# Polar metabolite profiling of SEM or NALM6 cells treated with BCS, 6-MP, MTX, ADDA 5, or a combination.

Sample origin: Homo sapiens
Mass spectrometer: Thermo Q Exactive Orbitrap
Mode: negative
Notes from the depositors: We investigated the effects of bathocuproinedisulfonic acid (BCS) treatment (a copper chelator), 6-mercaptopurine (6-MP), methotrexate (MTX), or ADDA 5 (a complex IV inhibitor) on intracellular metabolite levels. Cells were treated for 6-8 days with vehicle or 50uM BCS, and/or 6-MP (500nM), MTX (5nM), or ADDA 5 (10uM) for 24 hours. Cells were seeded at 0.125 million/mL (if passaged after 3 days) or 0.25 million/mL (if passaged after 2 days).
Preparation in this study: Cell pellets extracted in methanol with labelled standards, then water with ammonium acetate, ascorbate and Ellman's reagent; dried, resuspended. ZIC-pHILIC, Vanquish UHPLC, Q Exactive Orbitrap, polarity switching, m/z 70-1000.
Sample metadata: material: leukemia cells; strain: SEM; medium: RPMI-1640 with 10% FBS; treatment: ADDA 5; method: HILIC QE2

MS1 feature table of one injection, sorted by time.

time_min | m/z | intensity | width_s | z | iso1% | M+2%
0.11 | 91.022 | 2.5e5 | 12 | - | - | -
0.54 | 106.042 | 3.1e6 | 9 | - | - | -
0.61 | 83.025 | 1.3e6 | 24 | - | - | -
0.71 | 80.965 | 1.7e6 | 6 | - | - | -
1.21 | 80.965 | 2.3e6 | 24 | - | - | -
1.21 | 178.063 | 2.2e5 | 14 | - | - | -
1.24 | 120.058 | 6.3e5 | 53 | - | - | -
1.24 | 160.053 | 2.5e5 | 15 | - | - | -
1.24 | 146.037 | 2.0e5 | 29 | - | - | -
1.36 | 80.965 | 2.8e6 | 8 | - | - | -
1.36 | 132.058 | 9.7e5 | 53 | 1 | 8 | -
1.36 | 148.053 | 9.4e5 | 14 | 1 | 7 | -
1.36 | 134.037 | 7.6e5 | 14 | 1 | 7 | -
1.36 | 121.053 | 7.2e5 | 14 | - | - | -
1.36 | 92.025 | 6.7e5 | 48 | - | - | -
1.36 | 130.042 | 5.8e5 | 53 | - | - | -
1.36 | 145.053 | 5.5e5 | 36 | 1 | 7 | 16
1.36 | 133.053 | 5.5e5 | 29 | - | - | -
1.36 | 131.038 | 4.7e5 | 29 | - | - | -
1.36 | 85.004 | 4.2e5 | 51 | - | - | -
1.36 | 152.048 | 4.1e5 | 8 | - | - | -
1.36 | 119.027 | 3.8e5 | 26 | - | - | -
1.36 | 162.069 | 3.6e5 | 14 | - | - | -
1.36 | 175.064 | 3.4e5 | 32 | - | - | -
1.36 | 157.053 | 3.4e5 | 51 | - | - | -
1.36 | 159.069 | 3.3e5 | 14 | - | - | -
1.36 | 90.010 | 3.1e5 | 31 | - | - | -
1.36 | 149.048 | 3.1e5 | 12 | - | - | -
1.36 | 147.069 | 3.0e5 | 29 | - | - | -
1.36 | 123.022 | 3.0e5 | 26 | - | - | -
1.36 | 140.048 | 2.9e5 | 8 | - | - | -
1.36 | 105.047 | 2.9e5 | 51 | - | - | -
1.36 | 138.032 | 2.9e5 | 9 | - | - | -
1.36 | 161.048 | 2.8e5 | 12 | - | - | -
1.36 | 111.058 | 2.7e5 | 43 | - | - | -
1.36 | 150.032 | 2.7e5 | 11 | - | - | -
1.36 | 133.042 | 2.7e5 | 29 | - | - | -
1.36 | 189.079 | 2.7e5 | 14 | - | - | -
1.36 | 88.004 | 2.7e5 | 45 | - | - | -
1.36 | 116.027 | 2.6e5 | 54 | - | - | -
1.36 | 179.059 | 2.6e5 | 9 | - | - | -
1.36 | 111.010 | 2.5e5 | 89 | - | - | -
1.36 | 153.032 | 2.5e5 | 26 | - | - | -
1.36 | 151.053 | 2.4e5 | 14 | - | - | -
1.36 | 242.177 | 2.4e5 | 44 | 1 | 14 | -
1.36 | 144.058 | 2.3e5 | 32 | - | - | -
1.36 | 191.058 | 2.1e5 | 8 | - | - | -
1.36 | 202.074 | 2.0e5 | 14 | - | - | -
1.36 | 93.009 | 2.0e5 | 12 | - | - | -
1.36 | 126.021 | 1.9e5 | 12 | - | - | -
1.36 | 173.048 | 1.9e5 | 29 | - | - | -
1.39 | 109.042 | 2.6e6 | 14 | 1 | 4 | -
1.39 | 91.030 | 1.0e6 | 48 | 1 | 5 | -
1.39 | 107.037 | 9.9e5 | 8 | 1 | 5 | -
1.39 | 122.037 | 9.1e5 | 11 | 1 | 5 | 9
1.39 | 136.053 | 8.4e5 | 12 | 1 | 6 | -
1.39 | 124.053 | 6.8e5 | 12 | - | - | -
1.39 | 98.025 | 6.7e5 | 9 | - | - | -
1.39 | 95.025 | 6.6e5 | 9 | - | - | -
1.39 | 111.021 | 6.1e5 | 9 | - | - | -
1.39 | 82.041 | 6.0e5 | 9 | - | - | -
1.39 | 125.037 | 5.6e5 | 9 | - | - | -
1.39 | 81.046 | 5.3e5 | 51 | - | - | -
1.39 | 110.037 | 5.2e5 | 28 | - | - | -
1.39 | 99.020 | 4.9e5 | 28 | - | - | -
1.39 | 150.069 | 4.2e5 | 14 | - | - | -
1.39 | 107.026 | 3.9e5 | 8 | - | - | -
1.39 | 113.037 | 3.7e5 | 9 | - | - | -
1.39 | 108.021 | 3.6e5 | 8 | - | - | -
1.39 | 82.030 | 3.3e5 | 50 | - | - | -
1.39 | 96.009 | 3.3e5 | 9 | - | - | -
1.39 | 97.041 | 3.2e5 | 9 | - | - | -
1.39 | 164.048 | 2.8e5 | 12 | - | - | -
1.39 | 166.063 | 2.7e5 | 9 | - | - | -
1.39 | 114.021 | 2.7e5 | 11 | - | - | -
1.39 | 177.079 | 2.6e5 | 12 | - | - | -
1.39 | 138.069 | 2.6e5 | 12 | - | - | -
1.39 | 139.053 | 2.4e5 | 11 | - | - | -
1.39 | 126.032 | 2.4e5 | 8 | - | - | -
1.39 | 127.053 | 2.1e5 | 9 | - | - | -
1.39 | 187.064 | 2.0e5 | 29 | - | - | -
1.51 | 94.981 | 1.7e6 | 46 | - | - | -
1.59 | 106.042 | 3.4e6 | 6 | - | - | -
1.64 | 140.048 | 2.2e5 | 12 | - | - | -
1.64 | 179.059 | 2.0e5 | 12 | - | - | -
1.66 | 83.025 | 2.0e6 | 42 | 1 | 3 | -
1.66 | 86.025 | 3.6e5 | 50 | - | - | -
1.69 | 80.965 | 2.9e6 | 18 | - | - | -
1.69 | 74.025 | 2.8e5 | 51 | - | - | -
1.76 | 885.554 | 1.7e6 | 13 | 1 | 50 | 20
1.76 | 883.539 | 2.5e5 | 16 | - | - | -
1.78 | 654.304 | 1.4e6 | 6 | 1 | 31 | 5
1.78 | 484.306 | 6.2e5 | 7 | 1 | 25 | -
1.78 | 312.291 | 2.6e5 | 5 | 1 | 17 | -
1.78 | 434.309 | 2.1e5 | 9 | 1 | 20 | -
1.78 | 626.273 | 2.1e5 | 7 | 1 | 25 | -
1.78 | 534.302 | 1.9e5 | 10 | - | - | -
1.79 | 788.549 | 8.2e5 | 21 | 1 | 44 | 13
1.86 | 325.184 | 7.1e5 | 13 | - | - | -
1.86 | 281.249 | 4.0e5 | 10 | - | - | -
1.94 | 447.135 | 7.5e5 | 4 | 1 | 23 | -
1.94 | 846.592 | 6.8e5 | 15 | 1 | 53 | -
1.94 | 792.542 | 6.2e5 | 15 | 1 | 61 | -
1.94 | 227.202 | 5.4e5 | 8 | 1 | 17 | -
1.94 | 248.080 | 4.4e5 | 7 | 2 | 22 | -
1.94 | 868.575 | 4.4e5 | 13 | 1 | 64 | -
1.94 | 251.096 | 3.6e5 | 4 | - | - | -
1.94 | 245.972 | 3.1e5 | 4 | - | - | -
1.94 | 195.013 | 3.1e5 | 7 | - | - | -
1.94 | 195.140 | 3.0e5 | 7 | - | - | -
1.94 | 277.975 | 2.7e5 | 4 | - | - | -
1.94 | 239.129 | 2.6e5 | 5 | - | - | -
1.94 | 249.186 | 2.5e5 | 4 | - | - | -
1.94 | 271.228 | 2.5e5 | 4 | - | - | -
1.94 | 241.218 | 2.4e5 | 5 | - | - | -
1.94 | 106.997 | 2.4e5 | 6 | - | - | -
1.94 | 235.122 | 2.1e5 | 3 | - | - | -
1.94 | 269.248 | 2.0e5 | 9 | - | - | -
1.95 | 257.981 | 4.9e5 | 4 | - | - | -
1.96 | 180.013 | 3.6e6 | 7 | 1 | 7 | -
1.96 | 169.993 | 3.6e6 | 7 | 1 | 7 | -
1.96 | 454.968 | 3.1e6 | 4 | 1 | 16 | -
1.96 | 374.245 | 2.9e6 | 4 | 1 | 23 | -
1.96 | 260.992 | 2.7e6 | 4 | 1 | 15 | 11
1.96 | 124.000 | 2.4e6 | 6 | - | - | -
1.96 | 259.984 | 2.3e6 | 4 | - | - | -
1.96 | 94.114 | 2.0e6 | 4 | - | - | -
1.96 | 168.967 | 1.9e6 | 6 | - | - | -
1.96 | 224.003 | 1.9e6 | 4 | - | - | -
1.96 | 212.003 | 1.6e6 | 6 | - | - | -
1.96 | 210.041 | 1.5e6 | 6 | - | - | -
1.96 | 185.970 | 1.4e6 | 6 | - | - | -
1.96 | 798.252 | 1.4e6 | 4 | - | - | -
1.96 | 820.574 | 1.4e6 | 13 | 1 | 41 | 16
1.96 | 408.980 | 1.3e6 | 4 | 1 | 13 | 65
1.96 | 305.019 | 1.2e6 | 4 | - | - | -
1.96 | 420.033 | 1.1e6 | 4 | 1 | 30 | -
1.96 | 654.304 | 1.0e6 | 3 | - | - | -
1.96 | 279.160 | 1.0e6 | 4 | 1 | 17 | -
1.96 | 337.012 | 1.0e6 | 4 | 1 | 15 | -
1.96 | 815.031 | 1.0e6 | 4 | - | - | -
1.96 | 122.992 | 9.9e5 | 6 | - | - | -
1.96 | 179.018 | 9.9e5 | 6 | - | - | -
1.96 | 290.990 | 9.4e5 | 4 | - | - | -
1.96 | 94.753 | 9.2e5 | 6 | - | - | -
1.96 | 154.998 | 9.0e5 | 6 | - | - | -
1.96 | 135.987 | 8.9e5 | 4 | - | - | -
1.96 | 766.544 | 8.8e5 | 13 | 1 | 43 | -
1.96 | 318.998 | 8.4e5 | 3 | - | - | -
1.96 | 334.002 | 8.0e5 | 4 | - | - | -
1.96 | 151.982 | 7.9e5 | 6 | - | - | -
1.96 | 363.978 | 7.7e5 | 4 | - | - | -
1.96 | 382.997 | 7.5e5 | 4 | 1 | 22 | -
1.96 | 484.306 | 7.2e5 | 3 | - | - | -
1.96 | 394.007 | 7.0e5 | 3 | - | - | -
1.96 | 230.995 | 6.5e5 | 3 | - | - | -
1.96 | 393.022 | 6.5e5 | 4 | 1 | 36 | -
1.96 | 316.011 | 6.4e5 | 3 | - | - | -
1.96 | 269.139 | 6.3e5 | 3 | 1 | 18 | -
1.96 | 209.155 | 6.3e5 | 6 | - | - | -
1.96 | 193.160 | 6.1e5 | 6 | - | - | -
1.96 | 199.171 | 6.0e5 | 9 | - | - | -
1.96 | 108.004 | 5.7e5 | 6 | - | - | -
1.96 | 225.011 | 5.6e5 | 3 | - | - | -
1.96 | 639.900 | 5.6e5 | 3 | - | - | -
1.96 | 110.992 | 5.3e5 | 6 | - | - | -
1.96 | 763.564 | 5.2e5 | 13 | 1 | 50 | -
1.96 | 321.002 | 5.2e5 | 3 | - | - | -
1.96 | 503.973 | 5.1e5 | 3 | - | - | -
1.96 | 750.549 | 5.1e5 | 13 | 1 | 54 | -
1.96 | 182.029 | 5.1e5 | 7 | - | - | -
1.96 | 341.060 | 5.0e5 | 4 | - | - | -
1.96 | 164.019 | 4.8e5 | 6 | - | - | -
1.96 | 870.590 | 4.7e5 | 13 | 1 | 51 | -
1.96 | 842.560 | 4.6e5 | 13 | 1 | 38 | -
1.96 | 221.155 | 4.4e5 | 3 | - | - | -
1.96 | 551.956 | 4.3e5 | 3 | - | - | -
1.96 | 818.558 | 4.2e5 | 15 | 1 | 39 | -
1.96 | 289.023 | 4.1e5 | 3 | - | - | -
1.96 | 289.980 | 4.1e5 | 3 | - | - | -
1.96 | 154.964 | 4.0e5 | 6 | - | - | -
1.96 | 306.027 | 3.9e5 | 3 | - | - | -
1.96 | 236.106 | 3.9e5 | 3 | - | - | -
1.96 | 195.071 | 3.9e5 | 6 | - | - | -
1.96 | 150.016 | 3.9e5 | 6 | - | - | -
1.96 | 214.001 | 3.8e5 | 6 | - | - | -
1.96 | 229.986 | 3.8e5 | 4 | - | - | -
1.96 | 257.989 | 3.7e5 | 4 | - | - | -
1.96 | 297.154 | 3.7e5 | 3 | - | - | -
1.96 | 485.992 | 3.6e5 | 4 | - | - | -
1.96 | 391.023 | 3.5e5 | 6 | - | - | -
1.96 | 121.000 | 3.5e5 | 6 | - | - | -
1.96 | 388.061 | 3.5e5 | 3 | - | - | -
1.96 | 744.556 | 3.4e5 | 6 | - | - | -
1.96 | 410.001 | 3.4e5 | 4 | - | - | -
1.96 | 76.988 | 3.3e5 | 7 | - | - | -
1.96 | 438.991 | 3.3e5 | 4 | - | - | -
1.96 | 325.166 | 3.3e5 | 3 | - | - | -
1.96 | 339.200 | 3.2e5 | 4 | - | - | -
1.96 | 764.527 | 3.2e5 | 15 | - | - | -
1.96 | 205.160 | 3.1e5 | 12 | - | - | -
1.96 | 261.980 | 3.0e5 | 3 | - | - | -
1.96 | 303.016 | 3.0e5 | 3 | - | - | -
1.96 | 288.016 | 3.0e5 | 4 | - | - | -
1.96 | 105.752 | 3.0e5 | 4 | - | - | -
1.96 | 295.155 | 2.9e5 | 4 | - | - | -
1.96 | 748.532 | 2.9e5 | 10 | - | - | -
1.96 | 235.171 | 2.9e5 | 3 | - | - | -
1.96 | 154.995 | 2.8e5 | 4 | - | - | -
1.96 | 722.515 | 2.7e5 | 13 | - | - | -
1.96 | 312.291 | 2.7e5 | 3 | - | - | -
1.96 | 185.156 | 2.6e5 | 12 | - | - | -
1.96 | 219.176 | 2.6e5 | 32 | - | - | -
1.96 | 422.768 | 2.6e5 | 11 | - | - | -
1.96 | 410.996 | 2.6e5 | 4 | - | - | -
1.96 | 416.947 | 2.5e5 | 3 | - | - | -
1.96 | 249.150 | 2.4e5 | 7 | - | - | -
1.96 | 423.231 | 2.4e5 | 4 | - | - | -
1.96 | 426.987 | 2.4e5 | 6 | - | - | -
1.96 | 373.991 | 2.3e5 | 6 | - | - | -
1.96 | 682.014 | 2.3e5 | 7 | - | - | -
1.96 | 107.992 | 2.3e5 | 7 | - | - | -
1.96 | 138.987 | 2.2e5 | 7 | - | - | -
1.96 | 269.212 | 2.2e5 | 6 | - | - | -
1.96 | 229.959 | 2.1e5 | 3 | - | - | -
1.96 | 299.260 | 2.1e5 | 4 | - | - | -
1.96 | 237.125 | 2.1e5 | 4 | - | - | -
1.96 | 243.197 | 2.1e5 | 3 | - | - | -
1.96 | 534.301 | 2.1e5 | 4 | - | - | -
1.96 | 280.983 | 2.0e5 | 6 | - | - | -
1.96 | 154.982 | 2.0e5 | 6 | - | - | -
1.96 | 254.059 | 2.0e5 | 7 | - | - | -
1.96 | 135.029 | 1.9e5 | 4 | - | - | -
1.96 | 243.990 | 1.9e5 | 3 | - | - | -
1.96 | 388.155 | 1.9e5 | 4 | - | - | -
1.96 | 227.998 | 1.9e5 | 3 | - | - | -
1.96 | 345.020 | 1.9e5 | 6 | - | - | -
2.01 | 73.017 | 1.5e6 | 6 | - | - | -
2.01 | 456.973 | 8.2e5 | 6 | 1 | 24 | 44
2.01 | 349.978 | 5.8e5 | 9 | - | - | -
2.01 | 233.155 | 2.7e5 | 6 | - | - | -
2.01 | 584.358 | 2.5e5 | 3 | 1 | 31 | -
2.01 | 794.554 | 2.2e5 | 6 | - | - | -
2.03 | 171.140 | 8.1e5 | 16 | - | - | -
2.06 | 83.025 | 3.3e6 | 22 | - | - | -
2.06 | 109.042 | 3.3e6 | 25 | - | - | -
2.06 | 157.125 | 3.1e6 | 13 | 1 | 8 | -
2.06 | 107.037 | 1.7e6 | 18 | - | - | -
2.06 | 91.030 | 1.4e6 | 24 | - | - | -
2.06 | 136.053 | 1.0e6 | 21 | - | - | -
2.06 | 124.053 | 9.4e5 | 24 | - | - | -
2.06 | 258.008 | 9.3e5 | 10 | 1 | 11 | -
2.06 | 111.021 | 8.7e5 | 16 | - | - | -
2.06 | 82.041 | 7.7e5 | 19 | - | - | -
2.06 | 110.037 | 7.3e5 | 19 | - | - | -
2.06 | 99.020 | 6.2e5 | 24 | - | - | -
2.06 | 152.048 | 5.6e5 | 18 | - | - | -
2.06 | 96.009 | 5.5e5 | 18 | - | - | -
2.06 | 138.003 | 5.4e5 | 22 | - | - | -
2.06 | 97.041 | 5.3e5 | 13 | - | - | -
2.06 | 113.037 | 5.3e5 | 18 | - | - | -
2.06 | 107.026 | 4.9e5 | 19 | - | - | -
2.06 | 165.042 | 4.6e5 | 19 | - | - | -
2.06 | 86.025 | 4.6e5 | 25 | - | - | -
2.06 | 110.026 | 4.5e5 | 27 | - | - | -
2.06 | 108.021 | 4.1e5 | 18 | - | - | -
2.06 | 126.032 | 3.6e5 | 10 | - | - | -
2.06 | 88.004 | 3.6e5 | 24 | - | - | -
2.06 | 111.058 | 3.6e5 | 31 | - | - | -
2.06 | 166.063 | 3.5e5 | 16 | - | - | -
2.06 | 75.009 | 3.4e5 | 24 | - | - | -
2.06 | 179.058 | 3.4e5 | 16 | - | - | -
2.06 | 140.048 | 3.3e5 | 18 | - | - | -
2.06 | 153.032 | 3.3e5 | 19 | - | - | -
2.06 | 127.053 | 3.2e5 | 18 | - | - | -
2.06 | 191.059 | 2.8e5 | 16 | - | - | -
2.06 | 213.982 | 2.7e5 | 27 | - | - | -
2.06 | 141.032 | 2.6e5 | 10 | - | - | -
2.06 | 108.058 | 2.5e5 | 19 | - | - | -
2.06 | 96.057 | 2.4e5 | 13 | - | - | -
2.06 | 135.021 | 2.4e5 | 18 | - | - | -
2.06 | 112.053 | 2.3e5 | 10 | - | - | -
2.06 | 113.001 | 2.1e5 | 10 | - | - | -
2.06 | 154.063 | 2.1e5 | 10 | - | - | -
2.06 | 98.036 | 2.0e5 | 12 | - | - | -
2.06 | 270.208 | 2.0e5 | 3 | - | - | -
2.06 | 139.016 | 2.0e5 | 6 | - | - | -
2.06 | 94.005 | 1.9e5 | 10 | - | - | -
2.06 | 127.016 | 1.9e5 | 10 | - | - | -
2.06 | 193.074 | 1.9e5 | 16 | - | - | -
2.06 | 129.032 | 1.9e5 | 10 | - | - | -
2.08 | 257.981 | 9.6e5 | 6 | 1 | 14 | 8
2.08 | 98.025 | 8.8e5 | 19 | - | - | -
2.08 | 76.970 | 2.4e5 | 22 | - | - | -
2.08 | 126.021 | 2.1e5 | 18 | - | - | -
2.08 | 93.009 | 2.1e5 | 22 | - | - | -
2.08 | 72.993 | 1.9e5 | 10 | - | - | -
2.11 | 92.025 | 8.7e5 | 24 | - | - | -
2.11 | 137.048 | 1.9e5 | 13 | - | - | -
2.13 | 333.092 | 1.5e6 | 6 | 1 | 16 | 4
2.13 | 221.083 | 2.2e5 | 8 | - | - | -
2.16 | 547.963 | 3.4e6 | 6 | 1 | 25 | 42
2.16 | 242.013 | 2.7e6 | 10 | 1 | 10 | -
2.16 | 242.052 | 1.8e6 | 6 | 1 | 15 | 4
2.16 | 847.005 | 1.6e6 | 9 | 1 | 46 | 28
2.16 | 274.003 | 1.6e6 | 9 | 1 | 9 | -
2.16 | 332.006 | 1.3e6 | 6 | - | - | -
2.16 | 289.102 | 1.1e6 | 6 | 1 | 16 | -
2.16 | 349.009 | 1.0e6 | 6 | - | - | -
2.16 | 258.008 | 9.1e5 | 9 | - | - | -
2.16 | 212.013 | 8.2e5 | 9 | - | - | -
2.16 | 364.986 | 7.7e5 | 6 | - | - | -
2.16 | 347.035 | 6.5e5 | 10 | - | - | -
2.16 | 265.029 | 5.6e5 | 6 | - | - | -
2.16 | 275.979 | 5.1e5 | 6 | - | - | -
2.16 | 454.969 | 4.1e5 | 6 | - | - | -
2.16 | 138.032 | 3.9e5 | 18 | - | - | -
2.16 | 114.021 | 3.9e5 | 24 | - | - | -
2.16 | 164.048 | 3.5e5 | 18 | - | - | -
2.16 | 150.032 | 3.5e5 | 18 | - | - | -
2.16 | 149.048 | 3.2e5 | 18 | - | - | -
2.16 | 153.014 | 3.1e5 | 9 | - | - | -
2.16 | 332.071 | 3.1e5 | 9 | 1 | 7 | -
2.16 | 260.993 | 3.0e5 | 10 | - | - | -
2.16 | 351.979 | 2.8e5 | 6 | - | - | -
2.16 | 167.040 | 2.8e5 | 7 | - | - | -
2.16 | 214.010 | 2.7e5 | 9 | - | - | -
2.16 | 211.098 | 2.3e5 | 9 | - | - | -
2.16 | 100.004 | 2.1e5 | 12 | - | - | -
2.16 | 168.967 | 2.0e5 | 7 | - | - | -
2.16 | 269.104 | 2.0e5 | 9 | - | - | -
2.16 | 591.944 | 2.0e5 | 3 | - | - | -
2.16 | 155.047 | 2.0e5 | 10 | - | - | -
2.16 | 245.972 | 2.0e5 | 7 | - | - | -
2.18 | 272.050 | 1.2e6 | 10 | 1 | 15 | -
2.18 | 378.023 | 9.4e5 | 8 | 1 | 31 | -
2.18 | 284.050 | 7.5e5 | 9 | - | - | -
2.18 | 394.965 | 7.4e5 | 14 | - | - | -
2.18 | 316.040 | 4.9e5 | 10 | 1 | 22 | -
2.18 | 334.033 | 4.8e5 | 7 | - | - | -
2.18 | 374.245 | 3.9e5 | 6 | - | - | -
2.18 | 425.995 | 3.5e5 | 6 | - | - | -
2.18 | 277.083 | 2.9e5 | 4 | - | - | -
2.18 | 151.011 | 9.2e5 | 12 | - | - | -
2.18 | 123.016 | 5.8e5 | 10 | - | - | -
2.18 | 133.053 | 5.6e5 | 24 | - | - | -
2.18 | 157.053 | 4.0e5 | 22 | - | - | -
2.18 | 161.048 | 3.0e5 | 16 | - | - | -
2.18 | 138.069 | 3.0e5 | 22 | - | - | -
2.18 | 177.079 | 2.8e5 | 21 | - | - | -
2.18 | 166.055 | 2.4e5 | 28 | - | - | -
2.18 | 146.037 | 2.4e5 | 22 | - | - | -
2.18 | 178.063 | 2.2e5 | 16 | - | - | -
2.18 | 202.074 | 1.9e5 | 24 | - | - | -
2.23 | 272.062 | 2.9e6 | 8 | 1 | 14 | 5
2.23 | 268.073 | 2.6e6 | 9 | 1 | 15 | -
2.23 | 143.109 | 2.1e6 | 12 | 1 | 9 | -
2.23 | 254.052 | 1.2e6 | 9 | 1 | 14 | 9
2.23 | 770.058 | 9.6e5 | 9 | 1 | 37 | -
2.23 | 457.054 | 9.0e5 | 5 | 1 | 23 | 7
2.23 | 197.997 | 8.8e5 | 7 | - | - | -
2.23 | 130.042 | 5.8e5 | 24 | - | - | -
2.23 | 152.019 | 4.0e5 | 10 | - | - | -
2.23 | 165.032 | 3.7e5 | 10 | - | - | -
2.23 | 413.064 | 3.3e5 | 5 | 1 | 10 | -
2.23 | 393.981 | 2.7e5 | 7 | 1 | 10 | -
2.23 | 438.992 | 2.6e5 | 4 | 1 | 8 | -
2.23 | 173.048 | 2.2e5 | 22 | - | - | -
2.23 | 389.128 | 2.2e5 | 4 | - | - | -
2.23 | 90.010 | 2.1e5 | 21 | - | - | -
2.23 | 255.984 | 2.1e5 | 4 | - | - | -
2.23 | 144.058 | 2.1e5 | 22 | - | - | -
2.23 | 254.023 | 2.0e5 | 7 | - | - | -
2.23 | 182.039 | 1.9e5 | 12 | - | - | -
2.25 | 80.965 | 3.2e6 | 19 | - | - | -
2.25 | 120.058 | 8.0e5 | 24 | - | - | -
2.25 | 129.094 | 7.3e5 | 12 | - | - | -
2.25 | 295.898 | 3.3e5 | 9 | - | - | -
2.25 | 116.027 | 2.7e5 | 22 | - | - | -
2.25 | 146.074 | 2.0e5 | 24 | - | - | -
2.28 | 81.046 | 5.9e5 | 24 | - | - | -
2.28 | 89.024 | 2.9e5 | 24 | - | - | -
2.30 | 228.161 | 1.2e6 | 7 | 1 | 11 | -
2.30 | 231.975 | 3.5e5 | 7 | - | - | -
2.30 | 312.055 | 2.2e5 | 10 | - | - | -
2.33 | 138.021 | 1.9e6 | 18 | 1 | 6 | -
2.33 | 171.104 | 5.0e5 | 13 | - | - | -
2.35 | 193.009 | 2.8e6 | 6 | - | - | -
2.35 | 222.982 | 1.6e6 | 4 | - | - | -
2.35 | 121.001 | 1.6e6 | 6 | - | - | -
2.35 | 150.003 | 1.1e6 | 7 | - | - | -
2.35 | 646.987 | 8.6e5 | 4 | 1 | 26 | 15
2.35 | 547.077 | 6.4e5 | 3 | 1 | 30 | -
2.35 | 153.024 | 6.2e5 | 6 | - | - | -
2.35 | 147.021 | 4.9e5 | 6 | - | - | -
2.35 | 446.971 | 4.5e5 | 4 | - | - | -
2.35 | 122.008 | 4.4e5 | 6 | - | - | -
2.35 | 163.053 | 4.3e5 | 9 | - | - | -
2.35 | 175.026 | 3.3e5 | 9 | - | - | -
2.35 | 527.034 | 3.2e5 | 6 | 1 | 29 | -
